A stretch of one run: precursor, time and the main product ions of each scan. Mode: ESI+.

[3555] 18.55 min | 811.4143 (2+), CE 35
{"mz": [666.160,679.821,680.499,722.714,723.401,736.622,737.451,788.284,793.273,793.880,801.870,994.470,1065.503,1066.558,1164.502,1165.493,1221.561,1222.538],
 "height": [117,213,406,132,46,999,317,235,75,52,62,51,78,49,141,123,73,67]}

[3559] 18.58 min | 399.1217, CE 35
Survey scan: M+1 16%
{"mz": [160.135,237.107,279.114,382.089],
 "height": [288,999,29,24]}

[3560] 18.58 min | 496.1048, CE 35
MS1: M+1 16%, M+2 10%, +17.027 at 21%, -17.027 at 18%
{"mz": [160.017,166.165,176.956,222.108,281.967,288.309,313.306,331.278,334.184,343.058,351.262,374.997,398.423,399.149,434.098,450.207,477.177,479.264],
 "height": [109,70,62,67,43,36,93,32,324,150,43,510,250,102,39,102,106,999]}

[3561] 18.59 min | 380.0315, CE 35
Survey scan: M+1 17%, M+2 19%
{"mz": [311.951],
 "height": [999]}

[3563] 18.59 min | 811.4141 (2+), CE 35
{"mz": [666.093,680.066,680.958,722.675,727.573,736.620,737.503,788.249,793.213,794.066,801.715,1065.506,1066.473,1164.501,1165.526,1166.551,1221.594,1222.570],
 "height": [96,441,88,108,44,999,193,155,59,75,44,57,61,139,124,44,47,50]}

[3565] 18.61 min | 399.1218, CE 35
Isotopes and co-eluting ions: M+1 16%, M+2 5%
{"mz": [160.090,236.991,279.117,382.170],
 "height": [258,999,31,25]}

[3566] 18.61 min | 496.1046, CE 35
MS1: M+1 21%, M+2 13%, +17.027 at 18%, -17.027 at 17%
{"mz": [222.140,273.145,283.050,293.961,310.305,333.992,351.033,375.334,398.658,399.273,403.207,417.017,450.297,460.218,467.879,477.392,478.217,479.185],
 "height": [35,23,26,25,59,58,52,143,290,32,24,44,196,46,63,73,255,999]}

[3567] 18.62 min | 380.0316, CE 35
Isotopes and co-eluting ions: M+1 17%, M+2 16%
{"mz": [311.974],
 "height": [999]}

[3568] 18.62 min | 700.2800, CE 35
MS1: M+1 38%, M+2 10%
{"mz": [204.852,234.940,252.278,279.018,291.203,317.378,323.087,341.210,358.659,399.408,503.260,519.952,538.359,558.780,572.302,575.618,584.240,664.676],
 "height": [191,922,37,41,164,39,284,999,183,42,63,248,104,145,86,68,63,37]}

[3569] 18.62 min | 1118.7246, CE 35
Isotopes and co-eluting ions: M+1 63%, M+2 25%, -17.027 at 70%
{"mz": [969.427],
 "height": [999]}

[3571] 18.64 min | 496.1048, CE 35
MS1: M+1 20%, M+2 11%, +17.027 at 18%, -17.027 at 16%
{"mz": [236.876,310.078,312.869,334.220,352.153,359.050,366.907,375.128,379.256,380.064,389.847,397.820,398.855,449.814,450.516,451.937,477.402,478.810],
 "height": [43,57,81,55,55,38,62,131,51,75,29,30,731,127,46,73,170,999]}

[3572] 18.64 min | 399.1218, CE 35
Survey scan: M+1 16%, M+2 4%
{"mz": [160.131,237.027,279.075],
 "height": [277,999,32]}

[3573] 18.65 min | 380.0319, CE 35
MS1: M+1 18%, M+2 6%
{"mz": [311.906],
 "height": [999]}

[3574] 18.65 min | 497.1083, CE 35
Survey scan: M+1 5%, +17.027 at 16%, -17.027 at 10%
{"mz": [283.157,284.267,310.234,313.024,331.309,363.049,366.158,374.673,375.407,381.290,382.318,399.856,416.924,440.361,451.058,453.228,479.060,479.979],
 "height": [94,58,73,82,49,67,59,94,51,118,101,166,117,72,99,310,999,229]}

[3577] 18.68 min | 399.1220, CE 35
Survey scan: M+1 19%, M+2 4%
{"mz": [160.198,237.073,279.035],
 "height": [254,999,29]}

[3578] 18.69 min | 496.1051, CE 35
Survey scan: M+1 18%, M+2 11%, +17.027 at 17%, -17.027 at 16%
{"mz": [187.105,222.192,237.144,283.167,322.848,334.066,341.270,365.346,375.050,381.258,398.950,419.315,478.007,478.847],
 "height": [54,76,44,85,34,34,27,43,152,64,755,31,197,999]}

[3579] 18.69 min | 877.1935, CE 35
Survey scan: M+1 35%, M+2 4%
{"mz": [369.161,404.182,531.005,638.289,658.793,746.419,747.081,760.155,766.334,778.358,798.116,803.901,807.002,828.065,830.446,833.382,834.907,846.457],
 "height": [411,250,292,422,364,413,238,232,345,228,330,297,411,743,337,207,999,287]}

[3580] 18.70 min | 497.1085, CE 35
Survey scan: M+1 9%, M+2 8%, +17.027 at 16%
{"mz": [160.144,237.833,268.137,272.032,347.739,367.983,375.150,380.976,391.066,398.991,400.047,424.864,437.842,463.199,478.750,479.357,480.386,487.768],
 "height": [532,94,77,217,73,82,66,66,215,155,657,360,98,81,727,999,161,144]}

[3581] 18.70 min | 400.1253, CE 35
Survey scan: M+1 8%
{"mz": [160.052,161.141,237.080,238.088,271.141,280.150,346.158,383.143],
 "height": [176,208,511,999,20,95,48,26]}

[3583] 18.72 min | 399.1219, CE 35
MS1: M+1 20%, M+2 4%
{"mz": [160.116,237.061,279.134],
 "height": [262,999,31]}

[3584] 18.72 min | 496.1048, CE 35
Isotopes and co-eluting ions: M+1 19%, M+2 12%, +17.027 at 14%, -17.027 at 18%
{"mz": [253.141,283.171,358.158,372.850,375.081,398.920,420.477,452.215,468.037,473.901,477.000,478.213,479.014,480.031],
 "height": [69,32,32,73,115,999,110,53,169,133,44,441,701,203]}

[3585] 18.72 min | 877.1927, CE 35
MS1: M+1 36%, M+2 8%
{"mz": [352.151,369.194,459.383,514.725,527.076,583.441,618.188,639.319,666.011,692.369,708.320,713.977,776.100,801.887,828.076,832.391,835.135,844.702],
 "height": [326,261,210,190,366,212,226,320,223,294,468,273,190,739,999,368,220,235]}

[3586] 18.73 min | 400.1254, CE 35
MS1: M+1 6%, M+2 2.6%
{"mz": [160.074,161.160,237.070,238.143,271.010,279.149,280.107,382.217,383.176],
 "height": [183,227,429,999,26,30,100,24,23]}

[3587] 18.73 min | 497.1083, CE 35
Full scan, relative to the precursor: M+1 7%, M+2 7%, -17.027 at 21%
{"mz": [267.257,283.153,306.316,313.757,317.101,323.933,359.209,375.114,399.840,431.308,433.497,442.900,447.942,450.277,456.731,478.485,479.309,480.158],
 "height": [56,86,42,128,137,96,86,147,926,149,49,36,103,86,257,999,957,286]}

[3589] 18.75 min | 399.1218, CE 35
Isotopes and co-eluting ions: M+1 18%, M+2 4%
{"mz": [160.105,237.087,279.017],
 "height": [243,999,26]}

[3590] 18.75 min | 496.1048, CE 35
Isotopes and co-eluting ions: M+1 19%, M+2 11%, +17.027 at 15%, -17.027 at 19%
{"mz": [267.246,283.315,323.233,330.043,365.029,368.092,374.987,398.746,399.408,416.268,422.412,433.107,441.656,457.177,464.938,477.814,478.975,479.577],
 "height": [109,235,88,99,66,145,306,999,348,68,117,56,78,115,68,670,963,203]}

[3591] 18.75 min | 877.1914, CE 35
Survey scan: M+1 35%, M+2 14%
{"mz": [375.957,421.423,478.396,480.275,537.410,652.908,703.861,760.496,764.468,768.727,797.499,805.967,807.058,809.370,828.780,850.004,856.373,858.692],
 "height": [261,207,170,162,280,189,196,165,356,188,420,370,999,232,714,475,478,628]}

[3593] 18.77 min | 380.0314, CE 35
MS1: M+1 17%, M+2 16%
{"mz": [311.958],
 "height": [999]}

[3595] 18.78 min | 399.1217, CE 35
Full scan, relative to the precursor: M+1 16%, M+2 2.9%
{"mz": [160.087,237.031,279.027],
 "height": [287,999,31]}

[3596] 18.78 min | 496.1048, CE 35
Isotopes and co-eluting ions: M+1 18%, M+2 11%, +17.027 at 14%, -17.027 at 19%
{"mz": [225.887,271.221,283.041,323.175,369.703,375.174,398.933,411.998,416.113,418.439,420.290,436.864,450.112,468.074,478.227,478.927,484.339,487.409],
 "height": [79,119,31,76,79,222,496,33,33,127,29,113,23,21,493,999,59,52]}

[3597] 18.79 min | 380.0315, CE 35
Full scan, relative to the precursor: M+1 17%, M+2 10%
{"mz": [311.893],
 "height": [999]}

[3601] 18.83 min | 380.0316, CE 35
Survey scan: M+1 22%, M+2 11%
{"mz": [311.950],
 "height": [999]}

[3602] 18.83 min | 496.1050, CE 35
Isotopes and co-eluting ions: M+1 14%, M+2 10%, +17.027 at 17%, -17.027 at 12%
{"mz": [175.210,240.238,334.153,338.196,374.970,397.250,398.877,405.909,431.922,440.224,448.291,449.000,449.934,458.694,468.311,469.509,478.354,479.153],
 "height": [289,111,143,118,208,118,248,89,402,202,108,94,88,95,110,206,312,999]}

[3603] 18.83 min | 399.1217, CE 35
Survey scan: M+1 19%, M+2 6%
{"mz": [160.161,202.200,237.140,279.061],
 "height": [252,20,999,51]}

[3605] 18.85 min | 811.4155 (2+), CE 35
{"mz": [666.175,680.192,681.073,722.795,727.777,736.703,737.369,787.877,788.548,793.185,794.010,802.012,1065.487,1066.543,1164.484,1165.538,1221.581,1222.561],
 "height": [122,533,117,154,69,999,202,58,181,53,67,62,60,53,123,162,60,62]}

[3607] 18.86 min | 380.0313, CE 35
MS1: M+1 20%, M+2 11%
{"mz": [311.953],
 "height": [999]}

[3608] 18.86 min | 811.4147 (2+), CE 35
{"mz": [666.191,680.134,681.073,722.683,736.629,737.478,788.142,788.941,793.426,794.029,801.729,994.407,1065.497,1066.472,1164.524,1165.637,1221.558,1222.516],
 "height": [103,480,74,123,999,191,177,47,39,43,47,42,61,46,156,136,49,64]}

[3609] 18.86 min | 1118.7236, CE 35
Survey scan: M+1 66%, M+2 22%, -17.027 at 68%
{"mz": [609.157,648.950,850.061,962.381,980.709,982.208],
 "height": [865,427,449,484,999,693]}

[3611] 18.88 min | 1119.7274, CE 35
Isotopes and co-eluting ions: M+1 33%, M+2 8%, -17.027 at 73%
{"mz": [499.231,513.603,707.761,877.961,917.347,923.969,990.593,1069.960,1087.450],
 "height": [622,302,259,636,937,899,853,767,999]}

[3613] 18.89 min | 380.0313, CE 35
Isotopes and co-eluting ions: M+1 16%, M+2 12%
{"mz": [311.916],
 "height": [999]}

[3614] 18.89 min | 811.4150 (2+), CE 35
{"mz": [666.166,679.816,680.503,722.708,723.437,728.015,736.623,737.499,788.137,789.026,793.273,794.093,801.713,1065.521,1066.543,1164.563,1165.565,1221.567],
 "height": [146,304,347,126,45,49,999,254,216,53,77,56,59,87,61,163,151,64]}

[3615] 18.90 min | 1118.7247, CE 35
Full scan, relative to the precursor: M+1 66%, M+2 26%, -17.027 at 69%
{"mz": [487.397,993.873,1058.214],
 "height": [734,944,999]}

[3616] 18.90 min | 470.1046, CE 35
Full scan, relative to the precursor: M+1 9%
{"mz": [162.130,323.957],
 "height": [222,999]}

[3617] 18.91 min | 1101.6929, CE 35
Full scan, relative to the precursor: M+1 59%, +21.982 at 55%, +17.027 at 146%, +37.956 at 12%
{"mz": [339.188,391.226,485.276,486.278,504.242,514.243,607.375,632.333,647.273,665.289,834.258,891.334,892.378,970.510,988.359,1043.434,1073.547,1083.654],
 "height": [60,28,164,73,53,34,89,27,259,999,32,68,55,47,39,163,30,255]}

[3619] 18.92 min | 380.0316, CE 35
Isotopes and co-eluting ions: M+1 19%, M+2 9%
{"mz": [311.930],
 "height": [999]}

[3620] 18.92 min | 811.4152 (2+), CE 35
{"mz": [666.146,679.823,680.500,722.498,723.116,727.926,736.653,737.461,788.207,788.923,793.474,801.753,1065.468,1066.476,1164.540,1165.602,1221.565,1222.552],
 "height": [133,220,333,90,87,47,999,204,166,53,103,46,57,53,141,147,54,47]}

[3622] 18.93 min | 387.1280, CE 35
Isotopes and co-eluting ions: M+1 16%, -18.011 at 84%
{"mz": [207.101,369.020],
 "height": [28,999]}

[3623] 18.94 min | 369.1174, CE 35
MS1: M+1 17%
{"mz": [145.157,175.100,177.042,207.037,291.141,351.056],
 "height": [43,52,743,999,29,251]}

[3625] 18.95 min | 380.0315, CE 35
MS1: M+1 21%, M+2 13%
{"mz": [311.918],
 "height": [999]}

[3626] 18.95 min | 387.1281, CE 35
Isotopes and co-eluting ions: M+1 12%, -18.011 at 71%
{"mz": [207.119,369.028],
 "height": [25,999]}

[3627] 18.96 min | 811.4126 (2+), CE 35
{"mz": [666.063,680.108,680.975,722.646,727.999,736.359,737.013,737.979,788.212,788.956,793.599,801.791,1065.552,1066.515,1164.503,1165.560,1221.577,1222.601],
 "height": [170,654,116,134,68,670,999,52,209,67,75,74,98,51,165,170,63,55]}

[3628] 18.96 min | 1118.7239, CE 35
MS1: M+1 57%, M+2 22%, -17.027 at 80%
{"mz": [519.897,534.407,650.455,914.937,937.911,1054.292,1056.785],
 "height": [133,94,310,253,425,999,253]}

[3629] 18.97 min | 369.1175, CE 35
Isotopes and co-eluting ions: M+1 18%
{"mz": [175.151,177.051,207.059,291.088,351.109],
 "height": [57,246,999,23,245]}

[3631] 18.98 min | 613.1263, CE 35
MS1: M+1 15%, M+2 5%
{"mz": [400.169,410.021,448.257,451.313],
 "height": [22,999,23,22]}

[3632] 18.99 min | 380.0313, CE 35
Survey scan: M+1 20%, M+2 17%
{"mz": [311.954],
 "height": [999]}

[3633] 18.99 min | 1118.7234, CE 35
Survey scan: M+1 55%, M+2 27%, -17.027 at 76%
{"mz": [609.553,649.387,711.057,732.104,1061.297,1086.618],
 "height": [410,601,183,264,999,666]}

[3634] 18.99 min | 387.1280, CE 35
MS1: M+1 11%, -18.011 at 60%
{"mz": [207.216,369.079],
 "height": [23,999]}

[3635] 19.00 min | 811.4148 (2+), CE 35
{"mz": [666.083,679.795,680.516,722.345,723.096,736.561,737.431,787.782,788.392,789.154,793.669,802.149,1065.487,1066.451,1164.549,1165.538,1221.613,1222.662],
 "height": [114,240,342,57,99,999,256,68,143,36,92,54,61,51,135,136,75,41]}

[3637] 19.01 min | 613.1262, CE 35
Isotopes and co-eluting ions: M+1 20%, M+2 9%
{"mz": [399.301,400.334,410.007,448.265,451.274],
 "height": [25,33,999,20,28]}

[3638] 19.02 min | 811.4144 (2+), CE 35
{"mz": [665.797,666.520,680.124,681.015,722.601,736.688,737.380,787.991,788.607,793.218,794.052,801.788,1065.435,1066.502,1164.589,1165.597,1221.600,1222.592],
 "height": [77,137,497,115,122,999,222,93,153,49,62,61,59,71,120,133,52,78]}

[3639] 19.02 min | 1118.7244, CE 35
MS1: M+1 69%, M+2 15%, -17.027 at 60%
{"mz": [502.992,634.117,664.477,665.419,745.546,766.426,884.618,939.350,954.653,990.720,1041.017,1100.476],
 "height": [82,161,246,556,544,470,87,120,999,355,155,852]}

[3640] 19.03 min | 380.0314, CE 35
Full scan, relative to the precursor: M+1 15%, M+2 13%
{"mz": [311.945],
 "height": [999]}

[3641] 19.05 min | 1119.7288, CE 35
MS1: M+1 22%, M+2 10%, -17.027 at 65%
{"mz": [625.460,674.053,764.182,810.594,939.149,1082.777,1087.225,1101.247],
 "height": [120,324,798,93,88,298,999,294]}

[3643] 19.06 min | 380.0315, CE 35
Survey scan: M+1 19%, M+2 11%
{"mz": [311.394,312.029],
 "height": [96,999]}

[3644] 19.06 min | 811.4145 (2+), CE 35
{"mz": [665.822,666.525,680.121,680.924,722.674,736.604,737.473,788.145,788.974,793.211,793.980,801.786,1065.407,1066.410,1164.547,1165.579,1221.495,1222.526],
 "height": [52,127,470,98,114,999,228,196,52,65,48,62,52,55,147,115,70,59]}

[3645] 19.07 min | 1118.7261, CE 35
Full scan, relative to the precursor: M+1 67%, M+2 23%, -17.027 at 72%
{"mz": [486.481,680.199,737.281,1096.380],
 "height": [260,318,299,999]}

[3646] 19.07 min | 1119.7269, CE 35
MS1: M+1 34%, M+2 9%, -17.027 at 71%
{"mz": [429.354,568.607,601.395,941.269,968.523],
 "height": [805,772,740,446,999]}

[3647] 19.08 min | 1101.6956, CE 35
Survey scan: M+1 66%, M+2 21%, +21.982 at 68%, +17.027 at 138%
{"mz": [339.078,391.254,485.272,486.141,504.293,514.250,598.383,607.253,647.319,665.297,745.352,891.536,970.528,988.525,1043.439,1073.639,1083.133,1083.746],
 "height": [53,25,136,64,36,29,22,98,251,999,36,69,48,39,140,26,29,237]}

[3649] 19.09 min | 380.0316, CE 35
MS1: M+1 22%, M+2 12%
{"mz": [311.962],
 "height": [999]}

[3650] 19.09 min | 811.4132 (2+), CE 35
{"mz": [666.531,680.104,680.969,722.732,727.621,736.713,737.515,788.185,789.054,793.250,793.985,801.686,1065.473,1066.448,1164.575,1165.613,1166.570,1222.624],
 "height": [87,423,139,142,59,999,170,130,89,68,41,41,58,68,115,153,41,54]}

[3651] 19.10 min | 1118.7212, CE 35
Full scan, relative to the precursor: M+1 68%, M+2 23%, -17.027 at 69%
{"mz": [379.219,608.836,740.554,830.431,854.013,1039.631,1060.384],
 "height": [620,839,319,730,999,706,916]}

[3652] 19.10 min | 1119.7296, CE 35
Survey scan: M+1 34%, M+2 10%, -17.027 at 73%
{"mz": [767.660,810.973,995.324,1007.141],
 "height": [199,999,365,194]}

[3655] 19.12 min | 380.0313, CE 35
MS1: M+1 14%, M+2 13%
{"mz": [311.940],
 "height": [999]}

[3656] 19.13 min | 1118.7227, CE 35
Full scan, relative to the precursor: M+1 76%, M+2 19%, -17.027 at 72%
{"mz": [759.569,797.232,1012.781],
 "height": [384,844,999]}

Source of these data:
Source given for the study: Brassica oleracea var. capitata
Acquired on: LTQ-FT (Thermo Fisher Scientific)
Run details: cultivar: Satsuki Jouou; tissue: leaf; organism: Brassica oleracea var. capitata
Study: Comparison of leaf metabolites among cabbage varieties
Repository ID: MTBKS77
